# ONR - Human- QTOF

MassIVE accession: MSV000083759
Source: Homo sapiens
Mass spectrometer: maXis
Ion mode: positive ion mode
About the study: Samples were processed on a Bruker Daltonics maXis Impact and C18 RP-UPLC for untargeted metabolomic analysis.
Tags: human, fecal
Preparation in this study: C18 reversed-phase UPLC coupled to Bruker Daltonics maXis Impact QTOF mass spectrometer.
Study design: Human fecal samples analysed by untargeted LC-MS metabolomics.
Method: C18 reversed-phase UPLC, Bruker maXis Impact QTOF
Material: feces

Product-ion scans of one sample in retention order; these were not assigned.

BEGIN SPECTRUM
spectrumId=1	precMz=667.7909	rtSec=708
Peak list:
121.062 ... 2
137.060 ... 3
158.963 ... 3
172.979 ... 2
209.078 ... 2
216.922 ... 2
221.119 ... 2
223.095 ... 2
237.113 ... 3
255.118 ... 2
265.107 ... 2
271.119 ... 2
273.109 ... 2
287.083 ... 2
311.147 ... 2
311.292 ... 5
323.148 ... 2
329.153 ... 2
380.250 ... 2
389.244 ... 2
665.315 ... 2
665.450 ... 2
665.554 ... 3
667.790 ... 100
END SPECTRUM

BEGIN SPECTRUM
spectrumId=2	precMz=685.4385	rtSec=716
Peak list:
685.439 ... 100
END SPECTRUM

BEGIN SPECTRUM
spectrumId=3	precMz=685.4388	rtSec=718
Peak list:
685.327 ... 1
685.438 ... 100
END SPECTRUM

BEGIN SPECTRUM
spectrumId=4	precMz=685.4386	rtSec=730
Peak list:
64.978 ... 2
90.978 ... 2
123.043 ... 3
132.989 ... 2
137.058 ... 4
158.963 ... 3
177.092 ... 2
181.083 ... 2
195.102 ... 3
237.109 ... 2
255.124 ... 2
369.191 ... 2
525.352 ... 3
553.357 ... 2
559.518 ... 2
682.605 ... 4
683.433 ... 3
683.620 ... 2
685.438 ... 100
END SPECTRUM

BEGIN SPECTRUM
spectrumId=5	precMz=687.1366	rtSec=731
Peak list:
123.043 ... 1
158.965 ... 2
193.084 ... 1
216.922 ... 1
226.955 ... 1
389.255 ... 1
559.530 ... 1
684.346 ... 1
684.456 ... 1
685.437 ... 63
687.138 ... 100
END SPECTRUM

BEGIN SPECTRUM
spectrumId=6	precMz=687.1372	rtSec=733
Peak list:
90.976 ... 1
159.037 ... 1
181.085 ... 2
195.101 ... 2
209.076 ... 1
226.951 ... 1
255.127 ... 1
311.149 ... 1
329.159 ... 1
409.267 ... 1
447.293 ... 1
684.429 ... 1
685.232 ... 1
685.343 ... 2
685.437 ... 59
685.559 ... 2
687.136 ... 100
END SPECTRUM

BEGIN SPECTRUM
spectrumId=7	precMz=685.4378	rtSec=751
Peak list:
123.042 ... 4
138.064 ... 3
158.965 ... 7
195.101 ... 4
209.085 ... 6
226.954 ... 4
235.099 ... 4
237.117 ... 3
253.108 ... 5
295.155 ... 5
341.156 ... 4
357.098 ... 3
437.283 ... 4
682.571 ... 3
683.347 ... 4
683.593 ... 4
683.635 ... 5
685.436 ... 100
END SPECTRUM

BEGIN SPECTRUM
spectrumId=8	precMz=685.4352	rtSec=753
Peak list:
137.057 ... 4
158.972 ... 5
181.086 ... 5
184.891 ... 4
197.082 ... 4
216.921 ... 5
226.953 ... 4
237.114 ... 6
253.104 ... 5
309.132 ... 4
323.139 ... 4
383.001 ... 4
383.171 ... 6
682.568 ... 5
682.613 ... 6
683.431 ... 4
683.632 ... 9
685.438 ... 100
END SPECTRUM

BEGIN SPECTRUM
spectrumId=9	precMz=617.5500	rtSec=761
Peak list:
90.976 ... 15
123.041 ... 14
137.058 ... 14
158.963 ... 11
175.035 ... 9
184.894 ... 10
217.104 ... 10
226.951 ... 9
237.112 ... 11
267.124 ... 9
290.936 ... 8
295.157 ... 8
311.953 ... 8
325.131 ... 10
333.275 ... 13
343.229 ... 9
351.957 ... 10
389.196 ... 12
413.970 ... 9
455.994 ... 16
475.990 ... 10
477.991 ... 17
540.011 ... 56
558.029 ... 12
615.424 ... 11
615.470 ... 10
615.578 ... 56
617.554 ... 100
END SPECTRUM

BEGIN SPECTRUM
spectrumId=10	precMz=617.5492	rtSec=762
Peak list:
137.058 ... 10
158.964 ... 10
179.075 ... 9
181.085 ... 8
209.081 ... 18
217.083 ... 8
223.093 ... 11
226.952 ... 13
283.115 ... 7
331.958 ... 9
333.287 ... 8
341.156 ... 9
343.217 ... 7
393.968 ... 13
411.977 ... 8
413.984 ... 12
415.975 ... 10
455.994 ... 15
477.993 ... 17
540.008 ... 56
541.012 ... 8
558.018 ... 29
615.345 ... 8
615.583 ... 24
617.549 ... 100
END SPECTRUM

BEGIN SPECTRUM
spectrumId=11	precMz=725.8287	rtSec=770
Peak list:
123.043 ... 6
181.082 ... 4
197.076 ... 4
200.950 ... 5
209.079 ... 5
209.118 ... 3
216.925 ... 5
226.951 ... 7
265.110 ... 4
309.127 ... 5
369.187 ... 4
421.250 ... 4
685.433 ... 48
686.437 ... 28
687.446 ... 7
723.493 ... 4
725.833 ... 100
END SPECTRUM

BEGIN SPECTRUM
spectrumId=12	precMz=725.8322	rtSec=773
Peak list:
175.034 ... 3
179.074 ... 3
217.105 ... 3
226.952 ... 8
255.122 ... 3
337.165 ... 3
685.440 ... 38
686.439 ... 22
687.446 ... 4
722.513 ... 3
723.387 ... 3
725.830 ... 100
END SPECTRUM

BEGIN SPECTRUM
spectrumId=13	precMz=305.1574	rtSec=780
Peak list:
91.052 ... 6
219.138 ... 7
303.143 ... 16
305.158 ... 100
END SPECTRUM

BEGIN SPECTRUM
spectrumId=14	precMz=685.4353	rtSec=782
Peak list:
90.980 ... 6
123.041 ... 12
158.964 ... 16
163.000 ... 5
163.074 ... 7
181.089 ... 9
209.081 ... 6
226.950 ... 9
255.121 ... 6
292.944 ... 6
319.082 ... 5
682.612 ... 11
683.348 ... 7
683.428 ... 12
683.629 ... 5
685.435 ... 100
END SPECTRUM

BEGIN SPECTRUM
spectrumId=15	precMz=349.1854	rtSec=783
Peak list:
80.949 ... 8
158.965 ... 8
233.077 ... 6
291.124 ... 5
347.170 ... 23
349.185 ... 100
END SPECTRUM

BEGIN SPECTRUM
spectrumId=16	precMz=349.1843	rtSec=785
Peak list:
80.950 ... 5
181.087 ... 6
213.116 ... 4
331.190 ... 4
347.161 ... 10
349.184 ... 100
END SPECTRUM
